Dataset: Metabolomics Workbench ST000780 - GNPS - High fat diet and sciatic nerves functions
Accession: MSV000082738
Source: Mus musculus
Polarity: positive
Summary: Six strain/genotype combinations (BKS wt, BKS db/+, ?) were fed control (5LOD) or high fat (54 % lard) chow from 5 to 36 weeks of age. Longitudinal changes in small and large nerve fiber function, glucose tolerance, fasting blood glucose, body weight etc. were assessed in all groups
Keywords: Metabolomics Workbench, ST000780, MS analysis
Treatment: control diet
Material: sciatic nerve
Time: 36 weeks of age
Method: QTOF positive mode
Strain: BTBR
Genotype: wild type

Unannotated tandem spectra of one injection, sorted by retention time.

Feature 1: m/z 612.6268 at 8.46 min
595.510 : 75
594.589 : 174
579.521 : 221
577.520 : 999
382.327 : 60
341.307 : 57
339.293 : 296
339.279 : 204
313.274 : 425
264.267 : 223

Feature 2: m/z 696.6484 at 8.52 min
696.646 : 999
678.687 : 18
678.656 : 59
636.493 : 68
632.644 : 17
323.225 : 20
100.114 : 387
59.063 : 16

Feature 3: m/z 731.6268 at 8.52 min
713.542 : 49
590.558 : 503
463.294 : 110
462.292 : 42
410.333 : 42
393.296 : 376
392.290 : 467
340.293 : 999
339.288 : 944
308.303 : 52
307.304 : 43
184.073 : 449
59.064 : 47

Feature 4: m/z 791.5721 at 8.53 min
612.604 : 41
606.552 : 255
594.587 : 59
195.037 : 999
184.074 : 137
116.968 : 48

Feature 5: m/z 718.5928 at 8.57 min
718.590 : 999
701.597 : 26
701.573 : 35
701.546 : 24
683.608 : 50
609.553 : 12
603.526 : 74
599.501 : 186
577.515 : 220
576.513 : 13
547.467 : 12
525.466 : 11
423.346 : 85
421.329 : 178
419.315 : 57
416.343 : 12
342.306 : 29
341.295 : 17
339.288 : 104
282.278 : 117
265.248 : 14
184.073 : 49

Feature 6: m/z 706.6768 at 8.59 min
706.677 : 124
689.568 : 158
601.518 : 703
573.488 : 752
435.347 : 632
409.332 : 999
407.316 : 730
263.237 : 68
184.075 : 46

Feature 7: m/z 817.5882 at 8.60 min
815.083 : 105
799.693 : 77
655.669 : 114
654.664 : 49
637.654 : 71
186.079 : 87
185.078 : 241
184.075 : 999
125.001 : 56

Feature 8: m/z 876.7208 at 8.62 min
841.719 : 45
818.670 : 999
691.650 : 782
690.646 : 118
689.645 : 76
184.075 : 126

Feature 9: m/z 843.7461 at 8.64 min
826.710 : 655
825.697 : 334
808.698 : 987
664.659 : 53
663.648 : 100
646.646 : 449
645.636 : 81
628.638 : 139
264.269 : 155
185.077 : 84
184.074 : 999

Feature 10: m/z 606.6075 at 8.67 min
606.615 : 999
588.608 : 326
340.358 : 100
284.294 : 37
266.284 : 259

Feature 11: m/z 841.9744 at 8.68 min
839.688 : 221
838.681 : 268
837.679 : 250
823.705 : 57
817.712 : 113
816.702 : 125
815.698 : 126
782.630 : 54
780.621 : 49
778.605 : 50
679.675 : 188
661.663 : 135
184.074 : 999

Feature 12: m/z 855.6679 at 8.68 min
855.673 : 543
845.683 : 77
844.676 : 999
807.587 : 136
714.641 : 147
683.592 : 87
184.074 : 189

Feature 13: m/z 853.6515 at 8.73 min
853.651 : 716
845.679 : 884
844.675 : 999
712.629 : 274
184.073 : 213

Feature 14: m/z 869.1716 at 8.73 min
869.177 : 401
867.658 : 878
866.656 : 999
845.677 : 714
844.671 : 810
834.604 : 71
833.601 : 97
810.591 : 43
809.589 : 194
808.587 : 112
807.585 : 130
710.609 : 53
709.608 : 70
685.599 : 125
684.596 : 86
683.596 : 90
184.074 : 463
146.982 : 42

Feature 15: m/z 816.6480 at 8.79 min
675.624 : 999
185.077 : 86
184.074 : 396

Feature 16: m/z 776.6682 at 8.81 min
774.185 : 44
718.561 : 40
661.611 : 999
635.592 : 54
635.537 : 56
591.542 : 213
392.291 : 57
385.274 : 131
184.073 : 455
100.114 : 216

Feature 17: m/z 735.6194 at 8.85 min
718.538 : 506
339.289 : 860
282.279 : 999
185.078 : 107
184.073 : 696
59.064 : 66

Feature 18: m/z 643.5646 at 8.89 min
626.576 : 70
610.750 : 42
610.559 : 96
610.372 : 268
610.182 : 113
609.974 : 85
609.629 : 47
609.603 : 99
608.564 : 999
607.563 : 194
606.623 : 63
342.307 : 575
341.303 : 554
268.272 : 44
267.269 : 51

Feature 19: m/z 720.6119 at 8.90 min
720.609 : 999
703.588 : 63
605.547 : 59
601.516 : 524
423.344 : 371
421.329 : 445
263.236 : 27

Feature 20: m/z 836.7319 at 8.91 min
819.701 : 157
801.692 : 503
577.510 : 60
575.501 : 455
573.487 : 91
565.472 : 83
564.471 : 56
563.456 : 75
549.484 : 238
547.470 : 999
545.454 : 178
537.415 : 61
521.455 : 52
519.438 : 174

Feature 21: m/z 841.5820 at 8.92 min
841.584 : 159
823.716 : 999
679.674 : 46
661.663 : 375
660.666 : 58
647.551 : 236
643.657 : 109
265.271 : 70
264.269 : 115
217.017 : 121
184.073 : 212

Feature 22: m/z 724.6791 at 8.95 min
724.677 : 999
664.524 : 106
324.228 : 40
323.229 : 54
100.114 : 565
83.088 : 32

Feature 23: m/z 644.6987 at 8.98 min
609.568 : 999
608.568 : 61
607.566 : 70
343.312 : 144
342.309 : 202
341.305 : 111

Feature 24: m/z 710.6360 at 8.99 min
693.592 : 63
605.539 : 929
604.536 : 221
603.534 : 44
577.507 : 508
576.504 : 156
439.368 : 75
438.366 : 87
437.353 : 210
436.350 : 204
435.347 : 64
413.352 : 129
412.350 : 161
411.338 : 857
410.334 : 999
409.331 : 465

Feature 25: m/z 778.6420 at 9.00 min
778.653 : 999
761.634 : 62
743.618 : 270
725.601 : 38
663.621 : 53
609.566 : 19
605.555 : 22
575.501 : 456
549.486 : 28
547.471 : 225
521.455 : 42
473.332 : 77
389.302 : 38
387.293 : 29
221.048 : 67
88.077 : 57

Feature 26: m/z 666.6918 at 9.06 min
666.682 : 999
649.614 : 24
649.573 : 39
648.671 : 19
648.636 : 49
631.616 : 15
631.560 : 62
630.645 : 21
608.626 : 40
607.558 : 60
590.615 : 23
589.529 : 11
561.515 : 36
551.502 : 62
411.375 : 15
407.304 : 12
395.353 : 38
381.297 : 53
367.321 : 21
311.299 : 11
264.269 : 14
59.064 : 148

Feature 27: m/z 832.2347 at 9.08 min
832.235 : 327
691.647 : 988
690.644 : 999
689.639 : 134
355.069 : 75
184.074 : 86

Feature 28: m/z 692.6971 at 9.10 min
692.699 : 999
675.489 : 52
647.556 : 40
647.463 : 132
577.518 : 834
59.063 : 148

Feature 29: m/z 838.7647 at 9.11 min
821.717 : 161
803.708 : 197
779.604 : 54
577.515 : 51
575.502 : 111
549.485 : 999
547.469 : 433
521.455 : 96

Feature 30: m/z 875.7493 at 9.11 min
872.900 : 134
872.702 : 88
690.646 : 747
689.640 : 91
186.078 : 291
185.077 : 429
184.074 : 999

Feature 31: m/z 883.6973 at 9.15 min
883.698 : 139
873.712 : 61
872.708 : 999
835.616 : 142
711.625 : 81
184.074 : 121

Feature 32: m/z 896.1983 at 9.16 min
896.199 : 219
894.691 : 359
872.708 : 54
837.623 : 374
836.621 : 999
835.622 : 151
713.630 : 193
712.630 : 684
711.630 : 192
691.649 : 51
690.649 : 232
689.649 : 65
184.074 : 105
146.982 : 116

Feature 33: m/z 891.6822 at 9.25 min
891.684 : 999
874.757 : 105
872.707 : 53
856.745 : 637
838.733 : 39
707.502 : 39
689.642 : 39
604.538 : 26
602.522 : 204
601.519 : 90
600.505 : 61
599.505 : 26
590.455 : 79
576.505 : 170
575.503 : 81
574.490 : 200
573.485 : 113
504.345 : 77

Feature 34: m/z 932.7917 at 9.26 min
932.778 : 264
874.714 : 999
873.712 : 125
184.074 : 67

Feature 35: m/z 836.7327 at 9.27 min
836.726 : 999
819.701 : 110
777.593 : 41
653.609 : 28
640.622 : 59
605.542 : 62
604.537 : 38
591.495 : 131
577.516 : 100
565.482 : 192
563.465 : 466
551.507 : 29
549.486 : 211
537.450 : 92
523.471 : 36
360.349 : 24

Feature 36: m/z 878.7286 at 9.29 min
878.735 : 999
872.694 : 43
861.747 : 45
843.741 : 282
825.733 : 20
819.645 : 20
695.648 : 14
689.641 : 28
633.508 : 13
607.493 : 53
605.476 : 99
603.535 : 27
589.517 : 83
587.499 : 178
579.462 : 69
577.517 : 129
575.502 : 105
573.487 : 13
563.505 : 29
561.486 : 92
549.486 : 75
184.072 : 14

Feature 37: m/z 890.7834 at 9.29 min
890.775 : 689
873.749 : 138
855.740 : 999
837.731 : 77
619.523 : 46
603.532 : 140
601.517 : 400
599.501 : 181
591.495 : 97
577.513 : 111
575.501 : 297
573.486 : 444

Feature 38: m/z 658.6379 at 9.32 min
658.645 : 105
640.627 : 999
360.352 : 158

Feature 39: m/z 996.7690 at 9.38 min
996.770 : 999
978.834 : 353
948.817 : 22
872.723 : 21
851.686 : 37
840.655 : 27
663.510 : 19
603.547 : 21
578.552 : 16
560.542 : 25
550.562 : 19
504.346 : 17
503.410 : 19
493.390 : 57
491.374 : 41
465.389 : 19
383.242 : 19
381.302 : 20
365.268 : 18
265.259 : 16

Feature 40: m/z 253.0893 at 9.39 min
253.090 : 89
195.037 : 999
134.979 : 57
116.968 : 821
59.064 : 419

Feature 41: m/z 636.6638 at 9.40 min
636.662 : 999
618.653 : 342
368.388 : 98
286.311 : 45
268.300 : 259

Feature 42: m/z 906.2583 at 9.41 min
906.254 : 999
894.669 : 17
889.244 : 24
872.709 : 24
870.763 : 62
848.689 : 12
847.694 : 22
689.634 : 14
651.160 : 14
603.536 : 14
601.520 : 15
589.513 : 13
589.486 : 13
588.504 : 21
575.500 : 16
503.107 : 29
429.089 : 167
355.071 : 116
341.018 : 51
295.099 : 16
281.050 : 35
221.085 : 32

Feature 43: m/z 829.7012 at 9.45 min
829.700 : 999
827.057 : 6
812.692 : 10
812.614 : 9
811.676 : 109
794.687 : 9
794.656 : 7
793.634 : 6
769.519 : 6
730.581 : 5
688.636 : 20
650.646 : 8
649.630 : 32
648.632 : 10
632.632 : 9
631.622 : 29
631.595 : 7
630.620 : 11
265.270 : 6
264.267 : 16
184.073 : 46
59.063 : 119

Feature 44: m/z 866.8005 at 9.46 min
849.748 : 247
831.740 : 279
807.584 : 83
683.596 : 48
593.505 : 82
577.518 : 999
575.503 : 780
551.501 : 176
549.488 : 473

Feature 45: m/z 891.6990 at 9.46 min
887.728 : 138
874.750 : 364
873.711 : 201
872.707 : 216
856.748 : 377
620.529 : 336
619.529 : 164
618.521 : 557
617.511 : 283
604.536 : 485
603.536 : 185
602.521 : 591
601.518 : 243
592.500 : 999
591.497 : 531
590.457 : 156
578.523 : 425
577.520 : 321
576.507 : 582
575.502 : 282
574.488 : 120
504.342 : 147

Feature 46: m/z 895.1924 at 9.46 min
895.193 : 470
877.771 : 111
859.761 : 281
836.621 : 769
835.618 : 999
712.622 : 479
711.625 : 727
690.644 : 105
689.642 : 222
605.541 : 187
604.539 : 147
603.525 : 153
602.522 : 83
579.526 : 80
578.520 : 96
577.509 : 282
576.506 : 224
575.502 : 64
146.982 : 129

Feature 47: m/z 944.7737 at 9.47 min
927.638 : 41
909.783 : 79
886.723 : 999
569.331 : 243
483.386 : 64
359.316 : 95
341.306 : 49
184.073 : 72

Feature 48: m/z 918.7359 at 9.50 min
901.782 : 121
883.773 : 999
865.760 : 73
619.523 : 73
603.534 : 446
601.518 : 931

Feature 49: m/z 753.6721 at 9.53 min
753.665 : 999
744.983 : 42
710.542 : 14
710.509 : 108
694.521 : 12
634.578 : 18
612.533 : 19
609.386 : 15
573.537 : 30
570.518 : 41
552.506 : 18
478.423 : 14
393.303 : 9
392.282 : 9
362.282 : 18
361.272 : 30
308.302 : 11
307.294 : 11
262.251 : 26
221.146 : 12
177.114 : 10
59.063 : 109

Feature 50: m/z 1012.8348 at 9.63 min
1012.846 : 999
995.865 : 38
994.864 : 43
977.858 : 47
818.662 : 13
640.624 : 40
622.612 : 17
612.592 : 242
595.535 : 12
594.583 : 107
577.519 : 64
569.510 : 15
551.503 : 119
549.485 : 17
429.320 : 19
427.306 : 149
409.295 : 19
401.290 : 33
391.284 : 17
339.291 : 27
313.274 : 123
265.253 : 21

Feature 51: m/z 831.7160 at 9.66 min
831.712 : 999
814.673 : 16
690.645 : 111
184.074 : 15
59.064 : 301

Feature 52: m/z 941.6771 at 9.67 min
941.675 : 707
923.799 : 64
747.604 : 43
195.036 : 999
116.968 : 59

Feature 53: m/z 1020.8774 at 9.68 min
1020.873 : 493
1002.864 : 999
576.569 : 140
558.559 : 58
264.269 : 70

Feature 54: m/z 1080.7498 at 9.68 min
1080.751 : 323
1063.888 : 115
1045.877 : 226
886.722 : 999
184.073 : 57

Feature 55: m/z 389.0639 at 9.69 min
389.065 : 56
371.055 : 180
195.036 : 999
134.979 : 43
116.968 : 281

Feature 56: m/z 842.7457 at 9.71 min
840.016 : 40
825.693 : 643
807.679 : 93
601.518 : 249
599.503 : 509
575.499 : 319
574.491 : 105
573.485 : 181
571.471 : 999
547.472 : 517
545.456 : 852
543.439 : 143
261.222 : 53

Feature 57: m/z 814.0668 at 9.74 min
795.685 : 295
633.639 : 86
264.271 : 47
184.074 : 999

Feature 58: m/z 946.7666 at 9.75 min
946.769 : 999
911.802 : 35
888.732 : 37
801.681 : 107
800.673 : 20
790.656 : 39
789.646 : 18
783.649 : 68
761.653 : 38
629.549 : 27
603.532 : 35
601.516 : 208
600.508 : 18
599.505 : 38
533.419 : 16
507.366 : 22
505.424 : 31
503.406 : 58
501.394 : 56
493.389 : 74
491.373 : 100
465.397 : 16

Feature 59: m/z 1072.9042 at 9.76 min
1072.903 : 999
1054.894 : 932
630.615 : 40
628.599 : 166
264.269 : 44

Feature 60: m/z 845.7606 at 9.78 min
843.013 : 68
828.705 : 814
810.692 : 138
602.511 : 180
601.509 : 166
600.498 : 182
599.495 : 122
598.487 : 48
576.498 : 158
575.492 : 161
574.483 : 999
573.479 : 913
572.474 : 437
571.468 : 87
550.481 : 379
549.478 : 523
548.471 : 661
547.464 : 496
546.457 : 256
545.449 : 104
185.077 : 52
184.074 : 329

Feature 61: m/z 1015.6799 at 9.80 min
1015.686 : 234
821.658 : 999
430.325 : 106
429.319 : 142
411.306 : 41
267.267 : 51

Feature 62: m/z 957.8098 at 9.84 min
957.812 : 999
940.791 : 72
924.763 : 52
924.707 : 16
899.740 : 28
899.718 : 43
897.645 : 85
875.704 : 254
874.696 : 23
870.716 : 29
858.696 : 16
823.668 : 36
799.669 : 45
771.636 : 40
763.591 : 131
762.610 : 16
762.575 : 22
660.560 : 32
323.203 : 14
195.036 : 26
184.076 : 23
59.063 : 22

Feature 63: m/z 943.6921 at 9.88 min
943.689 : 722
844.675 : 52
195.036 : 999
